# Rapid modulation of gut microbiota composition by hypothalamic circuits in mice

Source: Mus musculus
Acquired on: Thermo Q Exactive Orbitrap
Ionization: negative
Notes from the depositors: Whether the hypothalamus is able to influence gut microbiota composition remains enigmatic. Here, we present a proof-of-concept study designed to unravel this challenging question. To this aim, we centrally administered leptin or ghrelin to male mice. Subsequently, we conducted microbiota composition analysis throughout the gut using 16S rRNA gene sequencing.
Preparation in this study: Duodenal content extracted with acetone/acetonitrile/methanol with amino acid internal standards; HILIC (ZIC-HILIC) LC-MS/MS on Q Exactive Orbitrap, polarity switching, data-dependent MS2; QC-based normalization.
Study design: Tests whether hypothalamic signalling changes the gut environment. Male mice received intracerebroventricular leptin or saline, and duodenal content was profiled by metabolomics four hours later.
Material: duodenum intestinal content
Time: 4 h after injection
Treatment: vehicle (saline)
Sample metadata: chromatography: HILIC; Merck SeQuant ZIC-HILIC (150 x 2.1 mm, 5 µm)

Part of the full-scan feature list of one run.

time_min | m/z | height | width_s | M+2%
13.49 | 162.0784 | 3.1e4 | 112 | -
13.54 | 273.0201 | 7.0e5 | 22 | -
13.54 | 370.0887 | 3.4e5 | 22 | -
13.54 | 386.0335 | 1.8e5 | 13 | -
13.54 | 313.0984 | 5.3e4 | 209 | -
13.54 | 185.0575 | 4.0e4 | 87 | -
13.54 | 293.2121 | 3.5e4 | 29 | -
13.65 | 161.0578 | 7.9e5 | 10 | -
13.65 | 232.0941 | 2.8e5 | 13 | -
13.65 | 262.1042 | 2.0e5 | 13 | -
13.65 | 91.0155 | 1.2e5 | 58 | -
13.65 | 385.2568 | 1.2e5 | 16 | -
13.65 | 319.1259 | 9.9e4 | 23 | -
13.65 | 149.0473 | 8.0e4 | 96 | -
13.70 | 273.1201 | 8.8e5 | 13 | -
13.70 | 606.0738 | 2.3e5 | 13 | -
13.70 | 232.9316 | 1.4e5 | 61 | -
13.70 | 271.2278 | 5.4e4 | 29 | -
13.70 | 341.1091 | 5.3e4 | 35 | -
13.76 | 218.0787 | 4.0e5 | 10 | -
13.76 | 259.1046 | 3.9e5 | 16 | -
13.76 | 90.9810 | 3.6e5 | 58 | -
13.76 | 540.0528 | 2.2e5 | 16 | -
13.76 | 175.0257 | 2.2e5 | 55 | -
13.76 | 248.9219 | 1.8e5 | 55 | -
13.76 | 182.9819 | 1.2e5 | 64 | -
13.76 | 454.3033 | 9.2e4 | 23 | -
13.76 | 417.1744 | 6.2e4 | 26 | -
13.76 | 98.0257 | 4.6e4 | 64 | -
13.76 | 153.0316 | 4.2e4 | 32 | -
13.76 | 118.0061 | 4.1e4 | 45 | -
13.76 | 135.0463 | 2.5e4 | 29 | -
13.81 | 68.9958 | 3.9e5 | 13 | -
13.81 | 711.2225 | 3.3e5 | 16 | -
13.81 | 435.2362 | 2.0e5 | 16 | -
13.81 | 498.2311 | 1.3e5 | 16 | -
13.81 | 203.9373 | 8.3e4 | 58 | -
13.81 | 289.1151 | 7.8e4 | 23 | -
13.81 | 88.0045 | 4.1e4 | 74 | -
13.87 | 91.0280 | 3.7e5 | 35 | -
13.87 | 423.0815 | 1.6e5 | 19 | -
13.87 | 254.0154 | 1.1e5 | 51 | -
13.87 | 372.1682 | 6.7e4 | 13 | -
13.87 | 233.9305 | 4.4e4 | 51 | -
13.87 | 84.9437 | 4.1e4 | 55 | -
13.87 | 154.9999 | 3.4e4 | 32 | -
13.87 | 182.9234 | 2.4e4 | 19 | -
13.92 | 232.0941 | 6.5e5 | 13 | -
13.92 | 188.0686 | 1.8e5 | 13 | -
13.92 | 182.9972 | 1.3e5 | 135 | -
13.92 | 63.9926 | 5.0e4 | 51 | -
13.92 | 82.9466 | 4.1e4 | 58 | -
13.92 | 160.0415 | 4.0e4 | 109 | -
13.92 | 243.1712 | 2.7e4 | 29 | -
13.97 | 292.1149 | 3.7e5 | 13 | -
13.97 | 376.1475 | 2.0e5 | 13 | -
13.97 | 144.9246 | 6.8e4 | 48 | -
13.97 | 551.2942 | 6.5e4 | 13 | -
13.97 | 431.1899 | 6.4e4 | 22 | -
13.97 | 249.9423 | 5.3e4 | 45 | -
13.97 | 135.0519 | 4.5e4 | 125 | -
13.97 | 82.9547 | 4.4e4 | 45 | -
13.97 | 167.0472 | 4.4e4 | 45 | -
13.97 | 236.9536 | 3.8e4 | 42 | -
13.97 | 236.0053 | 3.4e4 | 26 | -
13.97 | 146.9245 | 3.2e4 | 26 | -
14.03 | 187.8617 | 2.2e5 | 42 | -
14.03 | 160.8431 | 2.1e5 | 39 | -
14.03 | 162.8402 | 2.1e5 | 48 | -
14.03 | 157.0129 | 1.6e5 | 39 | -
14.03 | 180.9740 | 1.4e5 | 55 | -
14.03 | 172.9587 | 1.2e5 | 51 | -
14.03 | 119.9483 | 1.2e5 | 48 | -
14.03 | 208.9351 | 1.1e5 | 35 | -
14.03 | 301.1306 | 1.1e5 | 13 | -
14.03 | 224.0418 | 9.2e4 | 51 | -
14.03 | 142.9829 | 9.1e4 | 48 | -
14.03 | 159.9730 | 8.8e4 | 45 | -
14.03 | 174.0029 | 7.5e4 | 42 | -
14.03 | 130.9586 | 6.6e4 | 45 | -
14.03 | 214.8805 | 6.6e4 | 22 | -
14.03 | 84.9912 | 5.4e4 | 58 | -
14.03 | 242.0522 | 5.2e4 | 48 | -
14.03 | 217.9923 | 5.1e4 | 45 | -
14.03 | 164.9581 | 4.7e4 | 51 | -
14.03 | 114.0208 | 4.2e4 | 64 | -
14.03 | 180.9008 | 4.1e4 | 42 | -
14.03 | 148.9713 | 3.8e4 | 19 | -
14.03 | 185.0132 | 3.7e4 | 26 | -
14.03 | 168.9821 | 3.7e4 | 39 | -
14.03 | 128.0392 | 3.6e4 | 29 | -
14.03 | 208.9741 | 3.4e4 | 39 | -
14.03 | 62.9854 | 3.2e4 | 51 | -
14.03 | 390.8705 | 2.9e4 | 16 | -
14.03 | 129.9375 | 2.8e4 | 58 | -
14.03 | 326.9038 | 2.8e4 | 16 | -
14.03 | 243.0625 | 2.5e4 | 16 | -
14.08 | 235.9539 | 3.4e5 | 45 | -
14.08 | 129.9770 | 3.3e5 | 55 | -
14.08 | 169.0516 | 1.0e5 | 58 | -
